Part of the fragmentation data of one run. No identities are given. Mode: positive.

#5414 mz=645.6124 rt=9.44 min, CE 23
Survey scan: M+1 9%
132.9084/78 | 610.5685/100.

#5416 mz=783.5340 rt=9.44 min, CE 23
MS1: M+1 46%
98.9228/11 | 102.1277/100 | 184.0737/44 | 443.2231/20 | 600.5047/17 | 647.5588/85 | 683.8249/15 | 715.5366/58 | 724.4958/17.

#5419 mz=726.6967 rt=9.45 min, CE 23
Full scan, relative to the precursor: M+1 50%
89.9903/34 | 102.1278/84 | 184.0738/100 | 229.9925/38 | 422.7390/39 | 443.7078/44 | 456.3521/37 | 575.8328/45.

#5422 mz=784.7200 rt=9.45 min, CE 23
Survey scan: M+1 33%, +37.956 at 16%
102.0468/8 | 102.1277/100 | 131.8586/8 | 184.0732/68 | 207.9978/29 | 305.8616/8 | 387.3315/9 | 515.4183/11 | 648.5583/15.

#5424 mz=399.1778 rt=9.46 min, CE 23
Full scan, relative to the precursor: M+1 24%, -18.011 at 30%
73.0529/1 | 81.0699/1 | 116.1071/2 | 129.9834/1 | 134.1174/2 | 224.7663/1 | 331.2651/1 | 380.3514/2 | 381.3549/1 | 399.1776/100.

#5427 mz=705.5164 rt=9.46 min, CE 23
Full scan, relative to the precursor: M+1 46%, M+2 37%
80.9478/100 | 105.9090/3 | 184.0737/17 | 280.2637/7 | 298.2730/4 | 308.2961/6 | 647.5587/47 | 653.9540/3 | 687.6852/8 | 705.5111/8.

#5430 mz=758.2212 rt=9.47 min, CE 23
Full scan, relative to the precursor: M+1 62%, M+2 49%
149.0452/11 | 167.0559/11 | 184.0733/50 | 221.0841/13 | 225.0433/7 | 239.0953/23 | 281.0514/35 | 295.1035/7 | 299.0618/100 | 341.0190/9 | 355.0700/43 | 359.0285/39 | 369.1229/6 | 415.0368/35 | 429.0891/61 | 430.0906/3 | 475.0045/3 | 503.1074/62 | 591.0137/3 | 725.3248/3 | 744.9194/3 | 758.2229/6.

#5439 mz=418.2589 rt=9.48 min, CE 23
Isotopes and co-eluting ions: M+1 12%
57.0742/87 | 108.8577/77 | 124.0326/87 | 222.2605/85 | 237.2064/86 | 243.8179/100 | 368.8459/90.

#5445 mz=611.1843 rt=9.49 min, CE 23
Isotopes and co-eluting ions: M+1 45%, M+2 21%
177.0741/4 | 212.1144/4 | 221.0847/10 | 222.0850/5 | 239.0951/13 | 240.0969/4 | 281.2677/4 | 282.0506/4 | 299.0607/5 | 300.0618/12 | 355.0705/74 | 356.0704/100 | 357.0683/6 | 372.1020/4 | 387.2957/4 | 396.7906/4 | 401.4146/4 | 416.0377/13 | 611.1832/14.

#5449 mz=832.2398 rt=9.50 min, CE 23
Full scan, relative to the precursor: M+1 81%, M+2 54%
125.8341/5 | 140.8645/4 | 184.0732/96 | 185.0773/16 | 221.0847/16 | 239.0952/11 | 267.2176/4 | 281.0519/12 | 299.0618/26 | 353.1211/5 | 355.0699/100 | 356.0705/7 | 359.0292/11 | 415.0376/9 | 429.0889/15 | 503.1093/6 | 520.4905/5 | 577.1274/5 | 691.0853/5 | 745.4780/11.

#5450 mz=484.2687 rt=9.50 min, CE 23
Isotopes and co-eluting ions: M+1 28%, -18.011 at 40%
67.8933/8 | 73.8801/7 | 89.0598/11 | 107.9677/9 | 213.1790/8 | 217.8324/8 | 249.0472/8 | 309.9123/7 | 399.1765/20 | 467.3581/15 | 484.2748/100.

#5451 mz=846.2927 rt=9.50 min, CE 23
122.9333/4 | 184.0734/100 | 185.0767/7 | 221.0850/17 | 225.0434/7 | 239.0951/21 | 295.1031/31 | 299.0622/7 | 369.1214/27 | 660.6028/12 | 661.6098/31 | 704.6658/9.

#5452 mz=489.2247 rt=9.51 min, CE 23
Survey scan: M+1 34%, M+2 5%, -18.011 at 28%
61.0075/1 | 63.0100/1 | 80.9018/2 | 174.9548/1 | 210.1697/1 | 337.1292/1 | 345.3813/1 | 377.1886/5 | 400.9840/2 | 418.9949/3 | 433.2498/3 | 489.2253/100.

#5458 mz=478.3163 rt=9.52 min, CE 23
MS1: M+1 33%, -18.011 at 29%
50.9579/82 | 52.0981/78 | 58.6202/79 | 61.2545/99 | 70.6826/95 | 70.7039/75 | 72.4328/78 | 85.5004/83 | 88.1895/87 | 172.4894/91 | 253.1306/98 | 268.3748/100 | 402.2043/93.

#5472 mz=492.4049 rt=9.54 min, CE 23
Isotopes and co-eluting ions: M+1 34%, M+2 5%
54.9371/90 | 203.0708/100 | 294.3208/96 | 314.1886/88 | 417.7421/90.

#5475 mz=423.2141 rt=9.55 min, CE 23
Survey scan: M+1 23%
82.0166/1 | 89.0597/2 | 133.0856/2 | 423.2141/100.

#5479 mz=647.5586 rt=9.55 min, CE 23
137.8954/2 | 250.2533/3 | 252.2687/3 | 264.2686/53 | 265.2719/25 | 278.2850/12 | 279.2874/8 | 282.2794/8 | 283.2820/4 | 296.2954/3 | 617.6443/3 | 629.6422/13 | 647.5609/100.

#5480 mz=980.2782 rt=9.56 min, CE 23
102.1279/5 | 149.0452/12 | 167.0557/8 | 221.0719/5 | 221.0843/32 | 225.0432/19 | 239.0947/34 | 281.0510/28 | 295.1029/16 | 299.0617/79 | 313.1140/5 | 341.0184/15 | 355.0698/100 | 359.0285/39 | 359.0539/4 | 369.1219/9 | 373.0821/3 | 415.0368/35 | 429.0888/85 | 489.0560/5 | 503.1079/34 | 895.7001/3.

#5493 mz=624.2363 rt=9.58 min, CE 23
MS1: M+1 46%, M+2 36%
70.9809/33 | 149.0456/39 | 203.0705/35 | 221.0846/75 | 223.0789/33 | 239.0954/62 | 295.1031/100 | 343.3292/39 | 551.2136/52.

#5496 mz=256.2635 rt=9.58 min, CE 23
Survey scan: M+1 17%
256.2633/100.

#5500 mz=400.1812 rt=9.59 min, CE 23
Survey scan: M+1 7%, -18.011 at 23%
51.1763/2 | 52.3855/2 | 57.7073/2 | 61.2372/2 | 77.7284/2 | 86.8138/2 | 141.3691/2 | 143.9290/2 | 254.7059/2 | 270.3828/2 | 290.6763/2 | 400.1811/100.

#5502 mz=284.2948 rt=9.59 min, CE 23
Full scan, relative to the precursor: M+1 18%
284.2946/100.

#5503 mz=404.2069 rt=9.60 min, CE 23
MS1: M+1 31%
108.9285/100 | 166.9863/93 | 198.0448/100 | 201.0707/99 | 263.0265/92 | 273.2528/90.

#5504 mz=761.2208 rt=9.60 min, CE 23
184.0733/100 | 185.0773/4 | 281.0514/2 | 299.0624/3 | 300.0633/3 | 301.0600/4 | 431.0887/3 | 432.0876/3 | 504.1073/3 | 506.1064/3.

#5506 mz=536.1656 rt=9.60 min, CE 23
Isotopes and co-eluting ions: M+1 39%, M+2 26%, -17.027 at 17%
172.8006/24 | 202.8457/30 | 253.1126/23 | 281.0510/25 | 299.0614/100 | 359.0251/26 | 359.8277/24 | 405.7364/23 | 415.0363/43 | 503.1042/34.

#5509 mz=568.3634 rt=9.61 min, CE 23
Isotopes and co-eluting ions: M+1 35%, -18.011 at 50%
93.8594/78 | 96.0774/85 | 201.0149/84 | 223.9391/77 | 321.9221/89 | 349.0798/79 | 356.3991/100 | 543.0391/85.

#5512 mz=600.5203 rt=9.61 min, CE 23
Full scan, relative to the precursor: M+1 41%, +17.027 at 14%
65.2577/71 | 66.3252/72 | 71.6494/100 | 95.5027/72 | 133.0859/90 | 175.6568/78 | 177.6557/75 | 196.6877/76 | 295.3341/98.

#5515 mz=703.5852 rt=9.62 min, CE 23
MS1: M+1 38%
184.0732/4 | 703.5840/100.

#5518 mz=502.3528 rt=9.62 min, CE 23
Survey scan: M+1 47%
68.9295/58 | 281.0513/100 | 299.0623/94 | 354.6722/62 | 415.0370/80.

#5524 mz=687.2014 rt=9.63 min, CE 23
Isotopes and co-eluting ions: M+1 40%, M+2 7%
90.9405/13 | 107.1364/15 | 239.0945/15 | 328.3372/13 | 352.9128/13 | 355.0698/26 | 356.0704/46 | 357.0678/30 | 359.0297/21 | 360.0297/15 | 361.0254/36 | 429.0888/30 | 430.0888/59 | 431.0861/88 | 432.0872/100 | 437.9907/14 | 477.9971/14 | 503.8860/14 | 644.5949/18 | 687.2014/17.

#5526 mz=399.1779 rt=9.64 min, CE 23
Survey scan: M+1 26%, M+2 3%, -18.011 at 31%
116.1069/1 | 134.1172/2 | 309.3096/1 | 380.3518/1 | 399.1776/100.

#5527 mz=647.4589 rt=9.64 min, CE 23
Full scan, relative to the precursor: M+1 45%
264.2690/1 | 265.2725/1 | 441.2898/1 | 647.4592/100.

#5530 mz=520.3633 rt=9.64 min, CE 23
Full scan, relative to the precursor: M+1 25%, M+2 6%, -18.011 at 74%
77.9457/83 | 105.0753/100 | 228.8141/88 | 321.0328/95 | 416.0379/97.

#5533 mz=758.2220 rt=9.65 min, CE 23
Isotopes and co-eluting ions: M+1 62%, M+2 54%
99.9332/3 | 149.0446/14 | 167.0557/9 | 168.1735/3 | 184.0733/52 | 202.0886/5 | 221.0842/16 | 225.0434/10 | 239.0951/20 | 281.0510/39 | 295.1033/9 | 299.0618/100 | 341.0191/11 | 344.9762/3 | 355.0700/43 | 359.0284/33 | 369.1237/4 | 415.0367/43 | 429.0887/63 | 475.0031/4 | 503.1075/58 | 758.2242/6.

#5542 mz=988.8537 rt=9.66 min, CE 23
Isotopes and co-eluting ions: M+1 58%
104.8466/51 | 168.9177/50 | 171.1709/48 | 212.0320/52 | 272.1026/51 | 421.3705/57 | 587.8428/50 | 635.1501/53 | 719.0264/48 | 920.7108/100 | 984.3298/60.

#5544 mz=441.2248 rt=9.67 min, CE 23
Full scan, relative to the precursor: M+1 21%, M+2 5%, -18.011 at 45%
159.8221/1 | 185.2153/1 | 203.0972/1 | 211.1672/1 | 402.7700/1 | 441.2246/100.

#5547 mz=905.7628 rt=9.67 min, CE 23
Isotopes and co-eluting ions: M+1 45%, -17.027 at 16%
184.0737/76 | 334.2369/28 | 335.0860/29 | 355.0696/73 | 386.2619/28 | 429.0883/100 | 497.5170/39 | 573.4825/32 | 575.5046/42 | 576.5047/56.

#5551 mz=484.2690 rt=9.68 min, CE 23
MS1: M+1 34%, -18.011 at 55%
89.0598/20 | 107.9667/11 | 133.0856/15 | 164.1634/8 | 182.1852/9 | 209.1174/7 | 229.2150/7 | 272.1432/7 | 287.9119/8 | 327.2033/7 | 399.1769/13 | 431.0202/7 | 456.4563/7 | 467.3593/14 | 484.2756/100.

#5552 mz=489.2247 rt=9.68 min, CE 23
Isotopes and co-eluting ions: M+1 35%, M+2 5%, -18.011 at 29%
85.1173/1 | 94.8636/1 | 113.9376/1 | 120.1368/1 | 332.0078/1 | 377.1881/2 | 418.9969/2 | 433.2506/2 | 489.2252/100.

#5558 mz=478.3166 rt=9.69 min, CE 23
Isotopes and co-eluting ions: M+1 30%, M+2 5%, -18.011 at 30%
122.9645/97 | 195.0169/98 | 252.5071/100 | 275.8162/96.

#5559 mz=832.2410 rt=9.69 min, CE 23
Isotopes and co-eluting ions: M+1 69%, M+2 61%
134.8516/5 | 150.8934/4 | 167.0556/4 | 184.0732/80 | 202.0655/6 | 221.0850/12 | 239.0956/17 | 281.0512/10 | 299.0617/28 | 355.0702/100 | 359.0289/9 | 415.0370/16 | 429.0888/16 | 489.0539/4 | 503.1082/14 | 672.0420/4 | 745.4758/9.

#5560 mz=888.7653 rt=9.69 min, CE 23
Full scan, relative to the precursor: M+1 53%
120.1298/34 | 171.9500/35 | 184.0734/74 | 207.0228/37 | 220.0492/31 | 225.2572/37 | 261.2218/56 | 468.5277/38 | 539.3295/41 | 548.5833/37 | 571.4710/100 | 575.5057/66 | 599.5035/65 | 801.5410/60 | 853.7271/48.

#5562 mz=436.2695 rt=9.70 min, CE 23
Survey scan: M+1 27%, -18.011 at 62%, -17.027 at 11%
175.1016/87 | 244.0513/93 | 279.8369/99 | 288.1014/100 | 379.2554/98.

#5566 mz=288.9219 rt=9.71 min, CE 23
90.9766/61 | 142.0209/33 | 220.9346/100 | 284.3090/33 | 285.3032/39.

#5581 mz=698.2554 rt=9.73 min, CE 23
102.1277/100 | 107.1369/14 | 111.1322/16 | 135.9371/14 | 221.0846/41 | 225.0432/29 | 239.0953/33 | 295.1041/72 | 299.0620/20 | 340.8644/14 | 369.1221/52 | 397.3315/65 | 425.3659/13 | 453.3927/26 | 481.4246/63 | 509.4557/97 | 537.4863/89.

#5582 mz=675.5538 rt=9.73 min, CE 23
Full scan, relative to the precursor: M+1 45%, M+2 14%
176.9418/2 | 226.2557/2 | 262.2391/1 | 307.8539/2 | 467.9171/2 | 521.0038/1 | 675.5522/100.

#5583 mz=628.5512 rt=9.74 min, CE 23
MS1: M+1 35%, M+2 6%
71.9753/82 | 135.0674/90 | 168.0070/99 | 270.3322/100 | 272.9675/99 | 309.9449/92 | 325.1539/87 | 415.2549/89 | 595.1179/86.

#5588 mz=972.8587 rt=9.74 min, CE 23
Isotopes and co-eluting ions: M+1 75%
102.1277/100 | 184.0734/6 | 473.4330/4.

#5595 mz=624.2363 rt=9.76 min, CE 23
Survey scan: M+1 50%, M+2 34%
71.9905/51 | 94.0671/57 | 95.0099/49 | 113.0960/48 | 166.0603/48 | 189.9962/59 | 221.0839/90 | 223.9673/53 | 234.2489/43 | 240.8666/46 | 295.1024/81 | 360.9649/42 | 369.1224/100 | 417.3670/60 | 424.2144/42 | 446.7554/45 | 571.9515/49 | 572.0083/44.

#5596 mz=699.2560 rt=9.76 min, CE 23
102.1277/100 | 105.0005/12 | 208.1104/12 | 221.0845/15 | 225.0434/19 | 240.0954/15 | 268.3345/12 | 270.2105/13 | 295.1027/21 | 370.1219/19 | 386.8974/11 | 397.3308/50 | 398.3337/12 | 425.3628/27 | 453.3944/24 | 481.4263/38 | 509.4560/85 | 510.4601/40 | 537.4871/62 | 538.4888/17 | 657.6074/14 | 658.2475/15.

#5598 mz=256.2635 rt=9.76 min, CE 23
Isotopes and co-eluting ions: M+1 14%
256.2632/100.

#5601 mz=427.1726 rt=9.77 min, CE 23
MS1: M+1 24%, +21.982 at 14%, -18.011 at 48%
62.9344/3 | 82.0088/3 | 105.9650/3 | 343.9193/3 | 353.7154/3 | 427.1725/100.

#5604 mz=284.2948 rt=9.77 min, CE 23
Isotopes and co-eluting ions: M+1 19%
284.2946/100.

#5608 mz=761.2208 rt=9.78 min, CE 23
184.0732/100 | 185.0765/6 | 282.0515/2 | 299.0620/3 | 300.0620/5 | 301.0611/3 | 357.0671/3 | 361.0264/2 | 430.0895/2 | 431.0880/3 | 505.1073/3 | 506.1066/3.

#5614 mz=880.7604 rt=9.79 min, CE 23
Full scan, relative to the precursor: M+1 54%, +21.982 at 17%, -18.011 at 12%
102.0760/9 | 102.1279/15 | 184.0736/64 | 202.0656/15 | 239.2366/10 | 335.3452/11 | 340.2415/10 | 357.9622/9 | 494.3028/10 | 547.4721/47 | 549.4866/100 | 563.4692/16 | 573.4872/83 | 575.5047/34 | 577.5200/60 | 589.4830/35 | 591.4985/10 | 793.4769/20 | 821.6341/18.

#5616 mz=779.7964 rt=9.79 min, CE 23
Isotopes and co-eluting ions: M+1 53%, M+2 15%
178.1726/82 | 228.0921/76 | 234.9501/81 | 330.2117/79 | 487.2829/78 | 692.2971/100.

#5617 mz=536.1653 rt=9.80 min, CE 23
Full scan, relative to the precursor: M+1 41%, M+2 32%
169.1168/16 | 182.8516/14 | 204.7627/14 | 241.9879/16 | 281.0506/51 | 286.1172/15 | 299.0608/100 | 356.7160/17 | 415.0365/39 | 426.3412/17.

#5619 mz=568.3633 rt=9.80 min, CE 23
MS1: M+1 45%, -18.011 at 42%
151.0329/82 | 326.7992/96 | 355.1811/91 | 472.2316/100.

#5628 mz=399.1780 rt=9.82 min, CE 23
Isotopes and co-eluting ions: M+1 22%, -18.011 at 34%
116.1070/1 | 134.1174/1 | 380.3527/1 | 381.3551/1 | 399.1777/100.

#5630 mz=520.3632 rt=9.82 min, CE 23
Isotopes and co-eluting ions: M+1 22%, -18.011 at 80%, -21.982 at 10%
100.1227/87 | 234.1289/100 | 324.9384/84 | 339.9781/81.

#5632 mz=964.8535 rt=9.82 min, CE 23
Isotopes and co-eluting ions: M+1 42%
102.1277/100 | 107.5146/8 | 152.4654/9 | 227.5601/9 | 232.4745/9 | 376.5722/9 | 442.6720/10.

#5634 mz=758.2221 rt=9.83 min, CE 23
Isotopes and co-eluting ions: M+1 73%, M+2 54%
149.0449/10 | 167.0556/12 | 184.0731/30 | 221.0839/13 | 225.0434/8 | 239.0949/19 | 281.0509/32 | 295.1034/5 | 299.0617/100 | 313.1144/2 | 341.0185/7 | 355.0701/39 | 355.0959/3 | 359.0282/31 | 369.1221/2 | 415.0368/41 | 429.0889/59 | 433.0504/2 | 475.0047/5 | 489.0554/3 | 503.1077/54 | 758.2227/8.

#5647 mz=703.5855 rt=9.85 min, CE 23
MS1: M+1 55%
184.0733/3 | 703.5842/100.

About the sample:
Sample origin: Homo sapiens
MS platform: Thermo Orbitrap Exploris 240
Treatment: mock infection
Material: cultured fibroblast cells
Strain: HFF-hTERT fibroblasts
Time: 24 hours post infection
Run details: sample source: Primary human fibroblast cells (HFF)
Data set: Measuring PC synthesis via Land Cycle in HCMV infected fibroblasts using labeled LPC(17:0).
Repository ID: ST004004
